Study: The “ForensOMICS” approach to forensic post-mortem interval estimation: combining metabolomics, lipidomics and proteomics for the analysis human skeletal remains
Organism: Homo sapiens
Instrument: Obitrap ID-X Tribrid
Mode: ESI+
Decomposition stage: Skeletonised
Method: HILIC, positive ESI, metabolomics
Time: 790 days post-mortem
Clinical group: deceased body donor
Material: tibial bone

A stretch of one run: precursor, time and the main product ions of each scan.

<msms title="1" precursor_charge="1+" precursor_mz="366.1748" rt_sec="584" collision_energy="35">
<mz>84.9096 179.7904 265.1261 322.1469 338.8368 366.1745</mz>
<intensity>4 4 60 15 3 100</intensity>
</msms>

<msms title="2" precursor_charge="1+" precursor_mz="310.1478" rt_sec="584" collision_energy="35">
<mz>115.9199 172.7935 186.1059 194.0886 310.1477</mz>
<intensity>8 7 7 9 100</intensity>
</msms>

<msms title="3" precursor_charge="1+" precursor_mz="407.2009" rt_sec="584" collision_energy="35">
<mz>95.9419 98.0876 308.1720 348.1625 389.1907 407.2011</mz>
<intensity>4 3 4 6 5 100</intensity>
</msms>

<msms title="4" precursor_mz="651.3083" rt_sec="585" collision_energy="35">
<mz>90.0384 127.9156 142.9474 170.1845 234.7730 296.1237 325.4040 462.3780 522.8451 539.0072 574.9958</mz>
<intensity>67 68 72 65 70 100 73 85 81 78 82</intensity>
</msms>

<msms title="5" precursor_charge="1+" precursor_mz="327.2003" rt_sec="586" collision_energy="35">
<mz>64.0457 69.0789 70.0648 75.0257 93.0362 98.9836 117.0729 200.1383 237.9630 245.9787 262.0508 311.1690</mz>
<intensity>20 21 100 27 49 48 18 41 18 23 20 25</intensity>
</msms>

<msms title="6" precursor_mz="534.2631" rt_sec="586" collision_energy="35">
<mz>89.0592 199.0446 213.1657 215.8575 229.0131 293.1565 435.1951 453.7268 516.2507 534.2625</mz>
<intensity>5 3 3 3 2 4 3 3 3 100</intensity>
</msms>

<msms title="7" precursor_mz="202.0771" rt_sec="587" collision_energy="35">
<mz>80.9466 102.0906 122.9815 146.9989 202.0768</mz>
<intensity>3 3 3 4 100</intensity>
</msms>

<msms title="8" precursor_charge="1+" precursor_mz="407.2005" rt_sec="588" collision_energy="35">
<mz>80.0879 208.1049 238.1537 265.1260 275.2148 291.1230 298.7137 338.0106 362.1785 389.1889 407.2009</mz>
<intensity>3 6 3 7 3 3 3 3 6 7 100</intensity>
</msms>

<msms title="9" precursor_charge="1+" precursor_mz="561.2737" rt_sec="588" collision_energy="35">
<mz>196.9596 213.9850 288.9203 291.1409 362.1799 433.2068 451.7412 543.2589 561.2742</mz>
<intensity>4 4 7 3 4 6 4 5 100</intensity>
</msms>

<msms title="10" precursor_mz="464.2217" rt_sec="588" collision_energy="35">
<mz>86.0596 88.0430 89.0592 137.8666 260.1231 282.7176 348.1633 464.2218</mz>
<intensity>12 8 8 8 19 9 10 100</intensity>
</msms>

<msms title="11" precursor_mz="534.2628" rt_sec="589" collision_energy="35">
<mz>86.9071 89.0592 133.0855 156.8046 192.8421 271.8655 417.7282 435.1965 534.2629</mz>
<intensity>4 6 5 4 5 5 5 6 100</intensity>
</msms>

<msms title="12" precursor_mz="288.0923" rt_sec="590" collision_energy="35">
<mz>62.9814 81.9985 203.0698 204.1613 204.7961 210.1794 274.7542 288.0923</mz>
<intensity>19 15 18 19 15 18 18 100</intensity>
</msms>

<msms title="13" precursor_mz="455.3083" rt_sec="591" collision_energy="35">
<mz>70.0647 162.1051 359.3287 380.1649 403.7639 455.3077</mz>
<intensity>53 17 19 17 17 100</intensity>
</msms>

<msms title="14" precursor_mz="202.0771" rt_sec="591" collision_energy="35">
<mz>52.9212 54.0244 102.0909 202.0769</mz>
<intensity>3 3 5 100</intensity>
</msms>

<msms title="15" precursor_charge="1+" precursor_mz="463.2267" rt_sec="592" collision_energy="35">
<mz>89.0592 225.9197 280.1644 340.9224 443.2795</mz>
<intensity>100 41 38 38 40</intensity>
</msms>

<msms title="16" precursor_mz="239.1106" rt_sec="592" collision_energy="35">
<mz>61.8682 62.5652 65.8234 77.4345 84.5464 89.0592 101.8496 116.5652 173.4575 173.4664 239.1104</mz>
<intensity>13 14 15 15 13 70 14 15 42 20 100</intensity>
</msms>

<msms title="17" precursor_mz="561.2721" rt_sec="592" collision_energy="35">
<mz>98.5916 100.7871 148.9372 173.4612 275.8357 561.2751</mz>
<intensity>16 16 13 100 17 60</intensity>
</msms>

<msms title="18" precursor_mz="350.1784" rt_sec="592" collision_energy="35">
<mz>67.9119 90.9761 91.9619 151.0958 196.2134 208.0244 309.9742 350.1805</mz>
<intensity>13 39 13 14 16 12 12 100</intensity>
</msms>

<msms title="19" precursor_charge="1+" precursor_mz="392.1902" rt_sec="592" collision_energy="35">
<mz>156.1113 198.9359 269.2768 293.1213 304.8879 379.2593 381.1582 392.1901</mz>
<intensity>3 4 4 12 4 4 4 100</intensity>
</msms>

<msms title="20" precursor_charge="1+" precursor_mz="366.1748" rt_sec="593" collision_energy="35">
<mz>97.8641 110.0381 322.1483 366.1744</mz>
<intensity>7 8 12 100</intensity>
</msms>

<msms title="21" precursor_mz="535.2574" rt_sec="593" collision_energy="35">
<mz>89.0592 133.0853 156.0933 228.1464 265.1258 273.0890 322.1472 336.1630 356.2328 407.2015 462.8945 490.2359 531.9197 535.2574</mz>
<intensity>5 4 2 2 4 2 4 2 2 3 2 3 2 100</intensity>
</msms>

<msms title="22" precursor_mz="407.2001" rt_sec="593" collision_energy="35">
<mz>71.0012 86.9329 246.2955 289.9278 348.1628 407.2007</mz>
<intensity>5 5 6 6 14 100</intensity>
</msms>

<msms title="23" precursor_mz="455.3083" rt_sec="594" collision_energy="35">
<mz>70.0646 127.1248 130.0256 255.8420 268.3190 428.8669 441.3865 455.3071</mz>
<intensity>89 42 44 46 45 52 43 100</intensity>
</msms>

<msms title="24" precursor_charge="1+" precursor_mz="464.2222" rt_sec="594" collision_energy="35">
<mz>83.9689 86.0597 89.0592 133.0854 136.0152 137.0570 279.8538 336.1544 419.2010 446.2090 447.4061 464.2221</mz>
<intensity>3 3 5 3 3 3 3 3 3 3 3 100</intensity>
</msms>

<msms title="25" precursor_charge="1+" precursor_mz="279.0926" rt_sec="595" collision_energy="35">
<mz>62.1376 70.4412 82.3784 110.7074 151.6193 173.4563 173.4655</mz>
<intensity>27 30 28 26 27 79 100</intensity>
</msms>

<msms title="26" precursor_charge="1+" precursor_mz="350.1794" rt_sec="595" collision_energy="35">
<mz>90.9762 92.9694 118.0205 132.0865 206.9692 281.9040 308.8315 350.1802</mz>
<intensity>83 17 18 19 21 25 16 100</intensity>
</msms>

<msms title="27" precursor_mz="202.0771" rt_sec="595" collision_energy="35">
<mz>56.0700 112.8841 163.1401 202.0768</mz>
<intensity>3 3 3 100</intensity>
</msms>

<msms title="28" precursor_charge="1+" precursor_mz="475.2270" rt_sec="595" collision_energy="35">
<mz>136.8720 210.9594 338.2974 378.1746 405.4714 436.9302 475.2269</mz>
<intensity>3 3 4 5 4 4 100</intensity>
</msms>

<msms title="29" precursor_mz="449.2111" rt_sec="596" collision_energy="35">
<mz>107.9369 158.1129 262.1183 419.1993 431.1989 449.2113</mz>
<intensity>6 6 6 8 10 100</intensity>
</msms>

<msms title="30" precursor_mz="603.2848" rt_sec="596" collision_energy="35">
<mz>255.2771 262.1538 321.9410 331.2835 333.1539 390.1371 466.8297 585.1868 603.2856</mz>
<intensity>5 5 4 5 5 5 5 4 100</intensity>
</msms>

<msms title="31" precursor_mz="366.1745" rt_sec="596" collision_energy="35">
<mz>74.7257 83.6239 99.8304 121.5354 147.3442 147.3534 147.3615 147.3716 163.5751 170.5662 173.4611 175.6911 179.5963 366.1746</mz>
<intensity>5 5 5 5 9 8 10 6 5 5 12 5 6 100</intensity>
</msms>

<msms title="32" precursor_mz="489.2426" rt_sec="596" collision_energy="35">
<mz>80.1042 90.9762 154.9086 159.2028 191.9143 199.9202 216.9218 259.7738 390.1742 436.5298 476.3401 489.2422</mz>
<intensity>6 8 7 7 7 6 8 7 12 7 7 100</intensity>
</msms>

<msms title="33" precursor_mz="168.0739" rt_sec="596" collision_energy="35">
<mz>84.9592 124.9553 151.0080 168.0737</mz>
<intensity>50 20 24 100</intensity>
</msms>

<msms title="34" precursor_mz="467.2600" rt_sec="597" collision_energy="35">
<mz>70.0649 72.0136 77.0860 149.0240 179.8758 246.0273 265.1074 297.6754 333.1729 339.7765 344.1541 374.0186 383.4245</mz>
<intensity>100 56 44 48 56 56 55 56 61 52 56 52 60</intensity>
</msms>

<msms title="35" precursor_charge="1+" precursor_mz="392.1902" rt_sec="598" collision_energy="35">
<mz>107.1281 130.1071 138.1828 184.9800 222.1200 279.1416 330.9507 347.1693 392.1897</mz>
<intensity>2 2 2 2 7 3 2 2 100</intensity>
</msms>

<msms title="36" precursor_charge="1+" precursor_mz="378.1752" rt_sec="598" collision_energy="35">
<mz>63.1678 72.2004 86.4660 100.6209 166.6744 173.4563 173.4659 252.8678 327.0110 378.1747</mz>
<intensity>5 6 6 7 8 17 25 6 6 100</intensity>
</msms>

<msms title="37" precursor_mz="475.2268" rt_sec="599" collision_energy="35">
<mz>146.8419 196.8730 256.9473 285.1104 372.2034 378.1742 406.1689 430.2043 475.2260</mz>
<intensity>2 3 2 2 2 6 5 3 100</intensity>
</msms>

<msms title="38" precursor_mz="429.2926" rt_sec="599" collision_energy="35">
<mz>70.0648 70.5302 97.5411 110.4939 139.3595 149.9561 173.4625 429.2923</mz>
<intensity>20 10 11 9 9 11 66 100</intensity>
</msms>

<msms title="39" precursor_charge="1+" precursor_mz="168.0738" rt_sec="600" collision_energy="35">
<mz>72.8863 76.9485 84.9593 168.0738</mz>
<intensity>32 29 87 100</intensity>
</msms>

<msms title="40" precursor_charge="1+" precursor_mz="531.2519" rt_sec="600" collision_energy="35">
<mz>361.1835 422.4506 432.1836 531.2515</mz>
<intensity>4 2 11 100</intensity>
</msms>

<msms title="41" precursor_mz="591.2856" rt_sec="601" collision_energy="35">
<mz>125.1674 148.9944 149.1739 193.0820 322.1494 415.4221 547.2632 591.2848</mz>
<intensity>4 4 4 4 4 4 5 100</intensity>
</msms>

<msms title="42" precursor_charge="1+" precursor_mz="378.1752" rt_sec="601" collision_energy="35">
<mz>69.0039 83.0254 107.0860 126.8738 169.9203 255.0821 281.1206 378.1745</mz>
<intensity>6 7 6 7 6 6 7 100</intensity>
</msms>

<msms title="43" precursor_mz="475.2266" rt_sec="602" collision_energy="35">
<mz>135.9414 137.1414 189.0064 210.0942 378.1736 404.9146 475.2267</mz>
<intensity>4 4 5 5 7 5 100</intensity>
</msms>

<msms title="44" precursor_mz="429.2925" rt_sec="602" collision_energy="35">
<mz>72.9140 90.9418 95.9194 122.0532 412.4195 413.8465 429.2930</mz>
<intensity>53 62 51 48 50 61 100</intensity>
</msms>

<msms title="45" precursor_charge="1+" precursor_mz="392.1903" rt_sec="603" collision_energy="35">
<mz>86.8889 89.0590 95.0194 126.0785 142.8977 250.9178 264.1308 273.7280 392.1899</mz>
<intensity>4 6 5 3 4 4 7 4 100</intensity>
</msms>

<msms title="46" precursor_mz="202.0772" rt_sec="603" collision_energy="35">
<mz>52.0796 55.0855 91.8606 183.8510 202.0769</mz>
<intensity>3 3 3 3 100</intensity>
</msms>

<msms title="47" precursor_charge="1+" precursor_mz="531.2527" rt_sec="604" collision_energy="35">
<mz>72.9870 176.1798 180.0356 194.9591 309.0038 333.0901 355.8359 361.1830 432.1838 498.0695 531.2518</mz>
<intensity>2 2 2 2 2 2 2 3 7 3 100</intensity>
</msms>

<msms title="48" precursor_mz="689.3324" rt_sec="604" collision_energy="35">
<mz>87.0438 89.0593 117.0901 133.0854 314.8626 348.1627 419.1993 424.2544 476.2214 583.8161 599.7468 662.3634 671.3206 689.3328</mz>
<intensity>3 7 2 5 2 2 3 2 2 3 2 3 5 100</intensity>
</msms>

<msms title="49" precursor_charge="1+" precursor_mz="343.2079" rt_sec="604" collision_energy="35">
<mz>70.0649 123.1641 204.9904 229.1285 239.7522 240.2314 326.1812 343.2085</mz>
<intensity>42 21 23 25 23 24 22 100</intensity>
</msms>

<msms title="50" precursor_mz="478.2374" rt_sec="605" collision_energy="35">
<mz>71.0813 89.0594 118.1452 145.8864 159.1743 170.9176 199.8057 259.8566 460.2235 478.2374</mz>
<intensity>6 8 5 7 6 6 6 6 8 100</intensity>
</msms>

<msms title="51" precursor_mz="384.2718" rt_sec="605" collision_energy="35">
<mz>70.0647 90.8700 117.0904 129.1017 133.8439 157.8205 169.1322 190.2404 211.1545 328.7514 342.6741 360.9247 384.2715</mz>
<intensity>20 7 10 12 6 6 8 6 22 6 7 6 100</intensity>
</msms>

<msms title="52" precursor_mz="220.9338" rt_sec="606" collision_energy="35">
<mz>73.1838 82.2797 90.9761 105.6005 147.3337 147.3434 147.3530 147.3627 147.3710 147.3818 147.3911 159.9805 160.3830 173.4608</mz>
<intensity>26 27 100 26 31 35 56 74 33 29 29 27 26 56</intensity>
</msms>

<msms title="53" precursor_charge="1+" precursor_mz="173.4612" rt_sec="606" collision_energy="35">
<mz>58.8935 70.0647 80.9449 110.8663</mz>
<intensity>46 100 37 50</intensity>
</msms>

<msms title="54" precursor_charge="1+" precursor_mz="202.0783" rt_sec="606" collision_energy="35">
<mz>55.0056 72.9785 78.0939 84.8943 137.9412 146.9809 152.8949 202.0768</mz>
<intensity>3 3 3 3 3 3 3 100</intensity>
</msms>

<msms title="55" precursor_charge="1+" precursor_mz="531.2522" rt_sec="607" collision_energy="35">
<mz>87.8690 107.0744 118.1559 163.8232 270.8846 310.2489 350.6785 387.7493 531.2522</mz>
<intensity>10 10 12 10 12 12 11 10 100</intensity>
</msms>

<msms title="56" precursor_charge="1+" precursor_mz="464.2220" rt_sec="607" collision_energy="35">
<mz>73.9350 132.0253 265.1269 349.9500 464.2216</mz>
<intensity>7 8 10 7 100</intensity>
</msms>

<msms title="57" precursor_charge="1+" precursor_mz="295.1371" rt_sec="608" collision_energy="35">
<mz>70.0764 99.8577 126.0321 202.0381 265.0257</mz>
<intensity>91 95 100 91 100</intensity>
</msms>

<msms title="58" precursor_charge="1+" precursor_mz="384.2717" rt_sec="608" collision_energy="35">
<mz>70.0647 72.0803 112.0865 124.9943 129.1018 165.8724 169.1328 175.1320 197.8329 211.1542 290.8823 298.2637 367.2441 384.2715</mz>
<intensity>19 6 8 8 12 7 7 8 7 20 6 6 11 100</intensity>
</msms>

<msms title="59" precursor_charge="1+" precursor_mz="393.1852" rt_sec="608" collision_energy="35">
<mz>106.9012 138.0285 393.1863</mz>
<intensity>7 6 100</intensity>
</msms>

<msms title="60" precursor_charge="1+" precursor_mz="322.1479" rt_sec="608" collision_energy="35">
<mz>131.8679 175.0152 221.7686 229.2755 277.9408 322.1476</mz>
<intensity>12 15 11 12 12 100</intensity>
</msms>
